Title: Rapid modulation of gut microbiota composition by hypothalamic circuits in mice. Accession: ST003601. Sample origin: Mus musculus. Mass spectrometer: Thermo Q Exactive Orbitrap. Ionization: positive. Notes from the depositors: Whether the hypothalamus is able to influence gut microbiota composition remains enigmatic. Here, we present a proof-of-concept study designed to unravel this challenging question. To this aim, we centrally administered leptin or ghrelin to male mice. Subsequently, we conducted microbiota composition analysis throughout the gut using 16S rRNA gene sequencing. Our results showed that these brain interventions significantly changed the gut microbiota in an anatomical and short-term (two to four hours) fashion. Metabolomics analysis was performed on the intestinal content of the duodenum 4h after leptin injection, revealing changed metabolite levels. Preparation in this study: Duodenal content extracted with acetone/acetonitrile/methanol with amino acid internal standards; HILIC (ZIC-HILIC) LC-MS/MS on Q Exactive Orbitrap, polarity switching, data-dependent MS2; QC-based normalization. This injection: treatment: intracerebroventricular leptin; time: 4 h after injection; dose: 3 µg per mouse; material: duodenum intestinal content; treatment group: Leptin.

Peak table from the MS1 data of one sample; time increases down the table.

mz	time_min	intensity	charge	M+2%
217.118	1.21	3.2e5	-	-
88.076	1.21	2.8e5	-	-
489.278	1.21	2.5e5	-	-
393.151	1.21	2.1e5	-	-
130.061	1.21	8.7e4	-	-
166.123	1.21	7.1e4	-	-
593.333	1.26	1.7e6	-	-
533.325	1.26	8.7e5	1	-
88.039	1.26	7.8e5	-	-
227.175	1.26	4.3e5	1	-
71.060	1.26	3.3e5	-	-
300.180	1.26	2.5e5	-	-
114.091	1.26	2.2e5	-	-
123.085	1.26	1.8e5	-	-
301.212	1.26	1.7e5	-	-
268.190	1.26	1.5e5	-	-
516.299	1.26	1.4e5	-	-
206.102	1.26	1.3e5	-	-
128.107	1.26	1.1e5	-	-
158.118	1.26	1.0e5	-	-
100.112	1.26	7.7e4	-	-
108.081	1.26	7.1e4	-	-
137.071	1.26	4.5e4	-	-
210.112	1.32	8.7e5	-	-
360.194	1.32	5.6e5	-	-
158.096	1.32	5.2e5	-	-
230.139	1.32	4.4e5	-	-
357.277	1.32	4.1e5	-	-
305.186	1.32	3.9e5	-	-
222.134	1.32	3.5e5	-	-
180.102	1.32	3.2e5	-	-
60.081	1.32	3.2e5	-	-
228.159	1.32	3.2e5	-	-
287.196	1.32	3.0e5	-	-
335.196	1.32	3.0e5	-	-
303.172	1.32	3.0e5	-	-
196.133	1.32	2.8e5	-	-
212.164	1.32	2.4e5	-	-
371.243	1.32	2.4e5	-	-
62.060	1.32	2.3e5	-	-
268.154	1.32	2.2e5	-	-
353.232	1.32	1.9e5	-	-
293.149	1.32	1.9e5	-	-
339.253	1.32	1.8e5	-	-
389.253	1.32	1.8e5	-	-
196.097	1.32	1.6e5	-	-
375.274	1.32	1.6e5	-	-
126.091	1.32	1.4e5	-	-
388.269	1.32	9.4e4	-	-
172.097	1.32	8.8e4	-	-
154.086	1.32	8.4e4	-	-
152.082	1.32	4.9e4	-	-
76.076	1.32	4.7e4	-	-
242.139	1.37	1.5e6	-	-
358.233	1.37	5.9e5	-	-
168.102	1.37	3.1e5	-	-
64.016	1.37	2.9e5	-	-
154.050	1.37	2.7e5	-	-
79.990	1.37	1.7e5	-	-
419.246	1.37	1.6e5	-	-
228.123	1.37	1.4e5	-	-
144.081	1.37	1.2e5	-	-
284.149	1.37	1.1e5	-	-
81.064	1.37	4.5e4	-	-
140.107	1.43	1.8e6	-	-
212.149	1.43	1.6e6	-	-
151.096	1.43	8.2e5	-	-
346.179	1.43	6.3e5	-	-
258.170	1.43	4.2e5	-	-
186.112	1.43	1.6e5	-	-
238.144	1.48	1.7e6	-	-
424.305	1.48	1.4e6	1	-
279.137	1.48	1.2e6	-	-
149.074	1.48	1.1e6	-	-
256.175	1.48	9.8e5	-	-
160.097	1.48	9.3e5	-	-
273.181	1.48	8.5e5	-	-
60.045	1.48	8.1e5	-	-
239.149	1.48	7.9e5	-	-
372.249	1.48	7.3e5	-	-
376.190	1.48	6.8e5	-	-
212.128	1.48	5.7e5	-	-
356.254	1.48	5.3e5	-	-
832.593	1.48	5.3e5	-	-
146.081	1.48	5.0e5	-	-
328.223	1.48	4.9e5	-	-
270.170	1.48	4.7e5	-	-
231.134	1.48	4.6e5	-	-
243.170	1.48	4.2e5	-	-
300.201	1.48	4.2e5	-	-
529.327	1.48	3.0e5	-	-
176.038	1.48	2.6e5	-	-
319.167	1.48	2.2e5	-	-
158.081	1.48	2.1e5	-	-
260.149	1.48	1.9e5	-	-
390.205	1.48	1.7e5	-	-
121.101	1.48	1.6e5	-	-
164.038	1.48	1.6e5	-	-
392.217	1.48	1.6e5	-	-
118.065	1.48	1.2e5	-	-
200.128	1.48	1.1e5	-	-
344.261	1.54	1.5e6	-	-
224.074	1.54	6.2e5	-	-
372.293	1.54	6.0e5	-	-
344.227	1.54	4.1e5	-	-
115.050	1.54	2.5e5	-	-
204.123	1.54	2.2e5	-	-
374.227	1.54	9.1e4	-	-
342.238	1.59	9.8e5	-	-
314.207	1.59	5.6e5	-	-
443.286	1.59	3.4e5	-	-
325.212	1.59	3.1e5	-	-
217.118	1.59	2.8e5	-	-
401.238	1.59	1.9e5	-	-
140.071	1.59	5.7e4	-	-
385.244	1.65	1.9e6	-	-
401.185	1.65	8.8e5	-	-
305.170	1.65	7.3e5	-	-
755.560	1.65	6.5e5	-	-
208.064	1.65	5.9e5	-	-
246.152	1.65	5.7e5	1	-
302.171	1.65	5.1e5	-	-
152.107	1.65	5.0e5	-	-
83.058	1.65	4.9e5	-	-
170.117	1.65	4.1e5	-	-
388.254	1.65	3.9e5	-	-
344.217	1.65	2.6e5	-	-
377.228	1.65	2.3e5	-	-
183.113	1.65	2.1e5	-	-
459.227	1.65	2.0e5	-	-
413.275	1.65	1.8e5	-	-
802.676	1.65	1.6e5	-	-
274.165	1.65	1.6e5	-	-
318.173	1.65	8.0e4	-	-
404.228	1.70	1.7e6	-	-
542.354	1.70	1.6e6	-	-
357.111	1.70	1.6e6	-	-
417.216	1.70	1.4e6	-	-
323.058	1.70	1.1e6	-	-
193.159	1.70	1.0e6	-	-
164.093	1.70	9.2e5	-	-
187.108	1.70	8.5e5	-	-
718.581	1.70	6.6e5	-	-
198.112	1.70	5.1e5	-	-
256.102	1.70	4.9e5	-	-
202.107	1.70	4.8e5	-	-
243.170	1.70	4.6e5	-	-
373.222	1.70	3.7e5	-	-
299.139	1.70	3.6e5	-	-
223.169	1.70	3.6e5	-	-
135.117	1.70	3.1e5	-	-
427.291	1.70	3.0e5	-	-
400.244	1.70	2.6e5	-	-
229.155	1.70	2.3e5	-	-
131.081	1.70	2.0e5	-	-
445.265	1.70	1.2e5	-	-
716.566	1.76	1.6e6	-	-
332.127	1.76	4.0e5	-	-
348.158	1.76	3.6e5	-	-
472.276	1.76	2.7e5	-	-
484.312	1.76	1.7e5	-	-
376.153	1.81	1.2e6	1	-
178.090	1.81	6.5e5	-	-
346.197	1.81	5.9e5	-	-
290.116	1.81	2.8e5	-	-
432.280	1.81	1.8e5	-	-
177.066	1.86	1.6e6	-	-
373.208	1.86	1.3e6	1	-
244.154	1.86	1.2e6	-	-
154.069	1.86	1.0e6	-	-
245.149	1.86	6.9e5	-	-
261.144	1.86	6.4e5	-	-
154.050	1.86	5.4e5	-	-
127.087	1.86	4.9e5	-	-
184.097	1.86	3.1e5	-	-
227.139	1.86	3.1e5	-	-
316.132	1.86	3.1e5	-	-
330.173	1.86	2.6e5	-	-
390.169	1.86	2.5e5	-	-
123.117	1.86	2.4e5	-	-
416.210	1.86	2.1e5	-	-
214.107	1.86	1.7e5	-	-
326.207	1.86	1.6e5	-	-
127.050	1.86	1.3e5	-	-
446.238	1.86	1.3e5	-	-
243.134	1.86	1.1e5	-	-
540.336	1.86	8.7e4	-	-
208.064	1.92	1.7e6	-	-
286.176	1.92	1.2e6	-	-
263.106	1.92	1.1e6	-	-
176.038	1.92	8.1e5	-	-
316.186	1.92	7.6e5	1	-
399.260	1.92	6.5e5	-	-
295.078	1.92	6.3e5	-	-
114.055	1.92	5.3e5	-	-
358.197	1.92	5.1e5	-	-
436.254	1.92	4.4e5	-	-
401.239	1.92	4.1e5	-	-
362.174	1.92	3.7e5	-	-
371.228	1.92	3.5e5	-	-
230.102	1.92	3.2e5	-	-
415.255	1.92	3.0e5	-	-
444.223	1.92	3.0e5	-	-
501.291	1.92	2.9e5	-	-
154.061	1.92	2.8e5	-	-
290.142	1.92	2.7e5	-	-
432.222	1.92	2.7e5	-	-
204.087	1.92	2.6e5	-	-
247.129	1.92	2.6e5	-	-
387.169	1.92	2.4e5	-	-
469.302	1.92	2.2e5	-	-
234.185	1.92	2.1e5	-	-
185.092	1.92	2.1e5	-	-
120.066	1.92	1.9e5	-	-
242.139	1.92	1.9e5	-	-
656.436	1.92	1.8e5	-	-
239.164	1.92	1.8e5	-	-
241.118	1.92	1.7e5	-	-
362.137	1.92	1.7e5	-	-
255.134	1.92	1.6e5	-	-
470.296	1.92	1.5e5	-	-
188.092	1.92	1.5e5	-	-
141.113	1.92	1.3e5	-	-
165.091	1.92	1.3e5	-	-
215.139	1.92	1.2e5	-	-
233.154	1.92	1.1e5	-	-
459.281	1.92	1.1e5	-	-
457.265	1.92	1.0e5	-	-
272.131	1.92	9.7e4	-	-
269.149	1.92	9.4e4	-	-
307.132	1.92	9.0e4	-	-
85.066	1.92	9.0e4	-	-
372.212	1.92	7.6e4	-	-
356.217	1.92	6.8e4	-	-
475.275	1.92	6.8e4	-	-
167.090	1.92	6.7e4	-	-
169.097	1.92	6.3e4	-	-
167.064	1.92	6.2e4	-	-
314.171	1.92	6.1e4	-	-
515.286	1.92	5.3e4	-	-
300.191	1.97	1.3e6	-	-
314.207	1.97	5.4e5	-	-
277.154	1.97	4.8e5	-	-
259.165	1.97	4.5e5	-	-
177.164	1.97	3.8e5	-	-
195.174	1.97	3.6e5	-	-
413.239	1.97	2.1e5	-	-
501.335	1.97	1.5e5	-	-
360.212	1.97	1.4e5	-	-
385.222	1.97	1.4e5	-	-
476.306	1.97	1.3e5	-	-
166.123	1.97	1.2e5	-	-
229.118	1.97	1.2e5	-	-
419.195	1.97	7.6e4	-	-
156.102	2.03	1.7e6	-	-
844.686	2.03	9.4e5	1	21
173.128	2.03	8.7e5	-	-
417.234	2.03	4.5e5	-	-
123.085	2.03	2.8e5	-	-
172.097	2.03	2.5e5	-	-
344.218	2.03	2.1e5	-	-
526.269	2.03	1.8e5	-	-
399.223	2.03	1.7e5	-	-
638.389	2.03	1.4e5	-	-
328.186	2.03	1.4e5	-	-
340.186	2.03	1.2e5	-	-
473.297	2.03	1.0e5	-	-
131.118	2.03	7.7e4	-	-
168.102	2.03	5.3e4	-	-
425.239	2.08	1.4e6	1	-
334.143	2.08	9.4e5	-	-
190.107	2.08	8.5e5	-	-
497.358	2.08	6.4e5	-	-
472.222	2.08	6.3e5	1	-
213.123	2.08	6.2e5	-	-
360.158	2.08	4.8e5	-	-
185.128	2.08	4.3e5	-	-
118.050	2.08	4.2e5	-	-
480.332	2.08	3.9e5	1	-
332.163	2.08	3.8e5	-	-
170.081	2.08	3.6e5	-	-
155.118	2.08	2.7e5	-	-
320.160	2.08	2.4e5	-	-
293.149	2.08	2.1e5	-	-
277.085	2.08	2.0e5	-	-
164.037	2.08	1.5e5	-	-
342.202	2.08	1.4e5	-	-
224.128	2.08	1.4e5	-	-
832.687	2.08	9.6e4	-	-
385.186	2.08	7.3e4	-	-
120.102	2.08	4.0e4	-	-
534.259	2.14	1.7e6	-	-
183.113	2.14	8.5e5	-	-
408.293	2.14	7.8e5	-	-
444.245	2.14	7.6e5	1	-
164.074	2.14	5.2e5	-	-
669.414	2.14	4.6e5	-	-
403.201	2.14	4.2e5	-	-
141.004	2.14	4.1e5	-	-
790.640	2.14	2.8e5	1	-
144.065	2.14	2.6e5	-	-
818.671	2.14	2.3e5	1	-
595.381	2.14	2.2e5	-	-
124.076	2.14	1.2e5	-	-
159.113	2.14	9.4e4	-	-
100.039	2.14	6.4e4	-	-
139.112	2.19	1.4e6	-	-
526.323	2.19	6.7e5	-	-
385.244	2.19	5.3e5	-	-
884.543	2.19	5.2e5	1	-
762.608	2.19	3.9e5	-	-
402.169	2.19	3.8e5	-	-
199.108	2.19	3.0e5	-	-
389.185	2.19	2.6e5	-	-
650.389	2.19	2.6e5	-	-
288.144	2.19	2.1e5	-	-
441.270	2.19	1.9e5	-	-
301.176	2.19	1.2e5	-	-
520.333	2.19	1.0e5	-	-
387.223	2.19	8.0e4	-	-
478.263	2.19	5.6e4	-	-
624.374	2.19	5.5e4	-	-
81.048	2.19	5.1e4	-	-
734.577	2.24	1.6e6	1	-
274.139	2.24	1.2e6	-	-
597.306	2.24	8.0e5	1	-
83.040	2.24	2.0e5	-	-
344.181	2.24	1.1e5	-	-
246.097	2.24	8.9e4	-	-
534.347	2.24	5.9e4	-	-
141.102	2.30	6.0e5	-	-
286.176	2.30	5.7e5	-	-
320.127	2.30	5.6e5	-	-
329.153	2.30	3.7e5	-	-
332.181	2.30	3.2e5	-	-
127.112	2.30	3.2e5	-	-
226.118	2.30	1.9e5	-	-
364.186	2.30	1.5e5	-	-
148.097	2.30	1.1e5	-	-
84.066	2.30	8.7e4	-	-
455.250	2.30	7.7e4	-	-
651.303	2.30	7.1e4	-	-
225.123	2.30	6.0e4	-	-
156.138	2.30	5.8e4	-	-
458.203	2.30	5.7e4	-	-
211.108	2.30	4.8e4	-	-
177.077	2.30	4.0e4	-	-
427.255	2.35	1.1e6	1	-
413.275	2.35	8.3e5	1	-
357.213	2.35	8.0e5	1	-
217.118	2.35	7.8e5	-	-
496.312	2.35	6.7e5	1	-
272.160	2.35	6.5e5	1	-
836.543	2.35	5.5e5	1	-
277.085	2.35	4.0e5	-	-
282.119	2.35	3.4e5	-	-
261.144	2.35	2.5e5	-	-
243.170	2.35	2.1e5	-	-
366.175	2.35	2.0e5	-	-
200.092	2.35	1.2e5	-	-
374.163	2.35	1.0e5	-	-
126.091	2.35	1.0e5	-	-
176.092	2.35	6.6e4	-	-
167.081	2.35	5.0e4	-	-
500.252	2.35	4.5e4	-	-
371.228	2.41	5.0e5	1	-
258.145	2.41	3.7e5	-	-
392.191	2.41	3.1e5	-	-
162.076	2.41	2.3e5	-	-
450.270	2.41	2.0e5	-	-
142.123	2.41	1.8e5	-	-
83.081	2.41	1.6e5	-	-
448.254	2.41	1.6e5	-	-
431.232	2.41	1.3e5	-	-
484.276	2.41	1.3e5	-	-
651.393	2.41	1.1e5	-	-
544.279	2.41	8.7e4	-	-
468.281	2.41	8.5e4	-	-
583.290	2.41	7.3e4	-	-
429.234	2.41	6.8e4	-	-
181.122	2.41	5.9e4	-	-
242.139	2.41	5.7e4	-	-
237.185	2.41	4.9e4	-	-
180.088	2.46	8.0e5	-	-
399.260	2.46	6.2e5	1	-
359.192	2.46	4.4e5	-	-
161.092	2.46	3.7e5	-	-
287.160	2.46	1.8e5	-	-
514.264	2.46	1.8e5	-	-
418.226	2.46	1.4e5	-	-
486.292	2.46	1.2e5	-	-
480.278	2.46	9.2e4	-	-
383.229	2.46	7.4e4	-	-
466.198	2.46	5.9e4	-	-
559.378	2.46	4.0e4	-	-
391.160	2.46	4.0e4	-	-
123.085	2.52	8.0e5	1	-
256.129	2.52	3.6e5	-	-
223.169	2.52	3.0e5	-	-
362.137	2.52	2.0e5	-	-
